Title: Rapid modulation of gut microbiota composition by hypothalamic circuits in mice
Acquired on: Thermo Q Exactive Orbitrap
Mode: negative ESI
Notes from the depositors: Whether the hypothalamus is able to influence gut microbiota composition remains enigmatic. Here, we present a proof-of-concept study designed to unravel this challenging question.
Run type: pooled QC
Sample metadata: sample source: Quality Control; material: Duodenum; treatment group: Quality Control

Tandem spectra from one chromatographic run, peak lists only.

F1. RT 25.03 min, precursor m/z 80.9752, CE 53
50-100%: 60.978

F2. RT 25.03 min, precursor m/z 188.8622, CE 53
50-100%: 61.988
10-50%: 124.893, 142.870
0-10%: 62.986, 82.110, 85.052, 140.183, 160.882, 161.826

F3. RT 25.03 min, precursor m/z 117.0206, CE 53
50-100%: 73.030, 99.927
10-50%: 51.904, 91.990

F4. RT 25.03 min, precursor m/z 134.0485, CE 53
50-100%: 134.049
10-50%: 71.888, 92.027, 107.038

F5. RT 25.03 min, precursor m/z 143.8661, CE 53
50-100%: 57.252, 87.698, 89.343, 91.993, 109.542, 119.717
10-50%: 50.501

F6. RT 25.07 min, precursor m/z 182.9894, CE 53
50-100%: 68.996
10-50%: 112.987

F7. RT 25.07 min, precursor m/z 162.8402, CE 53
50-100%: 162.840
10-50%: 61.988
0-10%: 66.646, 82.008, 86.739, 99.201

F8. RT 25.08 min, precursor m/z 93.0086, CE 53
50-100%: 51.869, 52.729, 63.297, 65.846, 78.599, 89.808

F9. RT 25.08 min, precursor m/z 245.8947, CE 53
50-100%: 61.988
0-10%: 91.990

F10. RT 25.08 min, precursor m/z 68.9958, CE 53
50-100%: 55.415, 58.569

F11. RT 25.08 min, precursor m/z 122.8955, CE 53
50-100%: 86.944, 91.993, 122.896
10-50%: 50.061, 65.076

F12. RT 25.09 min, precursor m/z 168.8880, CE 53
50-100%: 61.988, 91.989, 122.895
10-50%: 58.062

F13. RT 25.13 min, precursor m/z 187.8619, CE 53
50-100%: 61.988, 141.869, 159.880
0-10%: 187.862

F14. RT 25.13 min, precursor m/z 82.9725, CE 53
50-100%: 72.265

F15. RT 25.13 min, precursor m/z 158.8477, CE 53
50-100%: 85.864, 91.992, 158.848
10-50%: 89.911

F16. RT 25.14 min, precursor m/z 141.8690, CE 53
50-100%: 55.032, 68.054, 70.032, 91.992

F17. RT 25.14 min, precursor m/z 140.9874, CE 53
50-100%: 55.677, 59.449, 65.447, 68.384, 82.930, 86.703, 115.325

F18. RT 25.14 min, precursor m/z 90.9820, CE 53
50-100%: 50.906, 53.629, 59.964, 83.549

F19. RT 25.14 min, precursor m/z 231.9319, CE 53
50-100%: 61.988
0-10%: 82.983, 139.032, 176.157

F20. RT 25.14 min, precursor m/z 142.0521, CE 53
50-100%: 56.771, 63.727, 75.818

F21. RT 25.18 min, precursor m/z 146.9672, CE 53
50-100%: 61.988

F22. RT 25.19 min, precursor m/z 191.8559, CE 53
50-100%: 61.988, 145.864
10-50%: 163.874
0-10%: 50.062, 51.952, 133.836, 161.856, 191.855

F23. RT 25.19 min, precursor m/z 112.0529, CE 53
50-100%: 112.053
10-50%: 73.862, 73.867, 75.174, 104.440
0-10%: 67.233

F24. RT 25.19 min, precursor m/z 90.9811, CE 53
50-100%: 57.482, 57.871, 58.458, 86.453, 86.642

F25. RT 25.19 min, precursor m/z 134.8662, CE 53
50-100%: 92.026, 134.867
10-50%: 65.015, 66.010, 89.025, 91.989, 91.993
0-10%: 51.048, 72.996, 82.068

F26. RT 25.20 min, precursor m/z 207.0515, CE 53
50-100%: 61.988
10-50%: 91.994, 103.940, 146.061, 198.012

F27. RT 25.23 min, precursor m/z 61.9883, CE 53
50-100%: 61.988

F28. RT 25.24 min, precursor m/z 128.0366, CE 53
50-100%: 128.037
10-50%: 91.991
0-10%: 56.983, 71.925

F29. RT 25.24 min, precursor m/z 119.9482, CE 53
50-100%: 61.988
0-10%: 60.314, 61.318, 91.990, 111.531

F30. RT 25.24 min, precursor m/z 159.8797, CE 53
50-100%: 61.988, 141.869, 159.880
0-10%: 87.959

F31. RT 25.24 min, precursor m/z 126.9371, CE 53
50-100%: 82.947
10-50%: 62.371, 87.192
0-10%: 52.906, 103.184

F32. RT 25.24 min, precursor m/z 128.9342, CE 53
50-100%: 84.944
10-50%: 52.312, 60.626, 72.691, 76.293, 77.415, 91.991, 106.176, 109.874

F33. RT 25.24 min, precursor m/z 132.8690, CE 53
50-100%: 68.996, 132.869
10-50%: 91.991, 126.921

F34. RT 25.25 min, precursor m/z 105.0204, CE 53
50-100%: 59.014
10-50%: 65.240, 70.619, 76.297, 82.438, 91.990, 94.085

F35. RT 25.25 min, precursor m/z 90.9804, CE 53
50-100%: 50.315, 50.461, 55.126, 57.064, 62.257, 67.121, 68.766, 70.240, 73.885

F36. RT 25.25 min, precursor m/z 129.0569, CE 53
50-100%: 84.943
10-50%: 53.700, 59.426, 61.075, 63.526, 69.530, 70.222, 77.572, 97.203

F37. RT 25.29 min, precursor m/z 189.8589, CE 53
50-100%: 61.988, 143.866
10-50%: 161.877
0-10%: 189.859

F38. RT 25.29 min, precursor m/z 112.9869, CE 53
50-100%: 68.996
0-10%: 112.988

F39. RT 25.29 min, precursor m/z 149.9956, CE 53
50-100%: 91.991, 119.544
10-50%: 50.445, 54.573, 56.619, 65.473, 71.493, 73.060, 84.529, 94.786

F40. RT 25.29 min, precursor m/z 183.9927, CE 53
50-100%: 68.996
10-50%: 57.976, 69.999, 113.990
0-10%: 55.998, 78.065, 112.987

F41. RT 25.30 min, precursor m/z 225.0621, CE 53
50-100%: 61.988, 104.929
10-50%: 87.926, 89.025

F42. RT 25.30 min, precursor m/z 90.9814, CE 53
50-100%: 57.637, 60.938, 61.295, 61.513, 81.870

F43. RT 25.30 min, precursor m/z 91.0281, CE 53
50-100%: 54.083, 56.512, 74.765

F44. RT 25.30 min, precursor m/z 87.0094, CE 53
50-100%: 54.796, 56.130, 57.635, 63.515, 70.555, 79.653

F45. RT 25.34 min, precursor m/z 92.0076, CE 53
50-100%: 60.056, 62.030, 63.094, 65.969, 69.067, 72.051, 72.960, 84.919, 88.879, 90.009

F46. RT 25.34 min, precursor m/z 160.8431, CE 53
50-100%: 160.843
0-10%: 51.597, 52.410, 52.793, 53.684, 66.236, 74.250, 82.891, 96.208, 113.692

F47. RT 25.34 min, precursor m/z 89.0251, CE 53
50-100%: 89.025
0-10%: 61.999, 71.014, 87.010

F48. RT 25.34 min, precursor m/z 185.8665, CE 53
50-100%: 61.988, 139.874, 157.885
0-10%: 57.976, 60.023, 60.956, 91.976, 91.990, 129.869, 143.975

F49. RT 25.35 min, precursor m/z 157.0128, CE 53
50-100%: 89.025
10-50%: 52.070, 62.336, 92.715, 97.927, 154.751

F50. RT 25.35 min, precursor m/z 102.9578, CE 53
50-100%: 50.879, 60.494, 82.805

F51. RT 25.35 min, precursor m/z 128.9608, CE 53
50-100%: 84.944
10-50%: 50.482, 52.659, 77.204, 99.310

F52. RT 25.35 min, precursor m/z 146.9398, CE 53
50-100%: 61.988

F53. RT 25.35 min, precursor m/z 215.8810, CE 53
50-100%: 61.988, 123.896
10-50%: 91.992, 122.896

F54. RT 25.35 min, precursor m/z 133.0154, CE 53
50-100%: 68.996
10-50%: 69.942, 115.005, 117.035

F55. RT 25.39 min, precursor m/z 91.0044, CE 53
50-100%: 64.313, 65.769, 84.509, 89.200

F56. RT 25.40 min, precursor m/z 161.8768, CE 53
50-100%: 143.866, 161.877
10-50%: 91.991, 120.883

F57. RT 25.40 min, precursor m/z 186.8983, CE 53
50-100%: 61.988
10-50%: 122.896
0-10%: 66.902, 105.986, 186.899

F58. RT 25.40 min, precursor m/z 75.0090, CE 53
50-100%: 75.009
10-50%: 59.086, 68.701
0-10%: 53.768, 56.200

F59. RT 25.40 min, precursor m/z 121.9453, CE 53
50-100%: 61.988
10-50%: 91.990, 94.031
0-10%: 56.932

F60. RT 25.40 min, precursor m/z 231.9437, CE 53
50-100%: 61.988
0-10%: 79.889, 91.990, 99.927, 165.822

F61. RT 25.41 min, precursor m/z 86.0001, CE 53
50-100%: 86.000
10-50%: 59.119, 79.443, 80.035

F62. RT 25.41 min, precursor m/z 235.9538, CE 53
50-100%: 61.988
10-50%: 91.992, 191.438
0-10%: 62.856, 103.712, 110.626, 118.207, 152.208, 169.613, 199.610

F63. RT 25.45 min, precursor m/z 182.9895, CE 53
50-100%: 68.996
10-50%: 112.987

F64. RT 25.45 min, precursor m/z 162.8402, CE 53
50-100%: 162.841
10-50%: 61.988
0-10%: 71.979, 91.992

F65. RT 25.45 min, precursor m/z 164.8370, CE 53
50-100%: 164.837
0-10%: 56.058, 61.988, 78.960, 86.872

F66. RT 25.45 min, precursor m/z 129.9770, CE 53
50-100%: 61.988
0-10%: 53.177, 56.869, 70.924, 86.503, 86.725, 113.771

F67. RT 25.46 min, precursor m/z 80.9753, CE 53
50-100%: 52.649, 58.968, 69.063

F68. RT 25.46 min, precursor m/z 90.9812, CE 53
50-100%: 59.503, 82.531, 85.290, 87.390

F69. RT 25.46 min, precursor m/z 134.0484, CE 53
50-100%: 134.049
10-50%: 61.978, 73.906, 85.051, 87.043, 107.038

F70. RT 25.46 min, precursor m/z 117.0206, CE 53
50-100%: 73.030
10-50%: 91.993, 99.927, 117.020

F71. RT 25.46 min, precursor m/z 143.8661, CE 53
50-100%: 58.291, 62.311, 63.729, 68.017, 74.161, 83.275, 133.815

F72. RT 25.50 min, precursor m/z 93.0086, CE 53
50-100%: 64.926, 65.015, 84.978

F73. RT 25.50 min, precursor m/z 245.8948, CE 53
50-100%: 61.988

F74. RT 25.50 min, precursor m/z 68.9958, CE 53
50-100%: 51.988, 52.624, 54.293, 57.688, 63.415, 64.666, 65.417, 66.342, 67.251, 67.479

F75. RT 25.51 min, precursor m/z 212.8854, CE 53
50-100%: 61.988, 120.900
10-50%: 184.904
0-10%: 57.976, 66.972, 101.013

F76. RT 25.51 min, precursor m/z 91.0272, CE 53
50-100%: 59.825

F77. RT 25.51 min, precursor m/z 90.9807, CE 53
50-100%: 50.137, 80.728

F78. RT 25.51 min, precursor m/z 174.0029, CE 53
50-100%: 61.988
0-10%: 51.583, 54.153, 55.400, 73.544, 75.204, 83.988, 116.982, 155.596

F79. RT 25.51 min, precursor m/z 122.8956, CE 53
50-100%: 65.746, 68.266, 72.756, 87.448, 91.989, 104.596, 108.537, 111.437

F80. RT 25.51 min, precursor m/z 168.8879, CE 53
50-100%: 61.989, 122.896
10-50%: 54.699, 56.532, 70.376, 109.611, 126.605, 131.269

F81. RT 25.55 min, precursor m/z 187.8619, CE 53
50-100%: 61.988, 141.869
10-50%: 159.880
0-10%: 187.862

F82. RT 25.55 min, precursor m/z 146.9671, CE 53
50-100%: 61.988

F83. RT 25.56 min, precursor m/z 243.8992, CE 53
50-100%: 61.988
0-10%: 58.900, 89.927, 91.992, 103.922, 116.840, 197.908, 243.899

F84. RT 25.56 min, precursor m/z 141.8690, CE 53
50-100%: 91.988, 91.993, 110.995

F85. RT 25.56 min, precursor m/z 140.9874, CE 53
50-100%: 91.992
10-50%: 67.532

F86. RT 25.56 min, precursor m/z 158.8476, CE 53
50-100%: 91.989, 158.848
10-50%: 84.913, 89.880, 91.865, 91.994

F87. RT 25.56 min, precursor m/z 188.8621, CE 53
50-100%: 61.988
10-50%: 91.992, 124.892, 142.870, 160.881
0-10%: 62.985, 64.028, 72.912, 154.187

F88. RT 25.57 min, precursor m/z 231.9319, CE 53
50-100%: 61.988
10-50%: 91.991, 99.927
0-10%: 127.017

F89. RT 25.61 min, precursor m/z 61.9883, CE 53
50-100%: 61.988

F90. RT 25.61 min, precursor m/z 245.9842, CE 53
50-100%: 61.988

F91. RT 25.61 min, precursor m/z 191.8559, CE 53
50-100%: 61.988, 145.863
10-50%: 163.874
0-10%: 63.993, 71.976, 84.062, 87.968, 173.180, 191.856

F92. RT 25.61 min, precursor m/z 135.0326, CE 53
50-100%: 65.014, 92.026, 135.033
10-50%: 66.010, 89.025

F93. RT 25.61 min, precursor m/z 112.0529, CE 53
50-100%: 112.053
10-50%: 58.906

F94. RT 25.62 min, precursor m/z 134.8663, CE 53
50-100%: 65.015, 92.026, 134.867
10-50%: 66.010, 77.950, 89.025, 91.993, 107.010, 130.146

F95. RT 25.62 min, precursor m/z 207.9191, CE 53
50-100%: 61.988
10-50%: 62.899, 87.926, 91.992

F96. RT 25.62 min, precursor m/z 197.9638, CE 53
50-100%: 61.988
10-50%: 91.992
0-10%: 51.049, 70.234, 112.481, 132.214, 140.668, 149.330, 178.622

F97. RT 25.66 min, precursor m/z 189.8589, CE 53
50-100%: 61.988, 143.867
10-50%: 161.877
0-10%: 189.860

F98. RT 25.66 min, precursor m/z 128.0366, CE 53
50-100%: 128.037
0-10%: 51.186, 62.198, 63.732, 75.969, 80.149

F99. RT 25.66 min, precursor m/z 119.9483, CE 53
50-100%: 61.988
0-10%: 50.658, 54.320, 67.695, 91.993, 104.586

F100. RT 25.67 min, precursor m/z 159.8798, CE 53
50-100%: 61.988, 141.869, 159.880
0-10%: 109.126
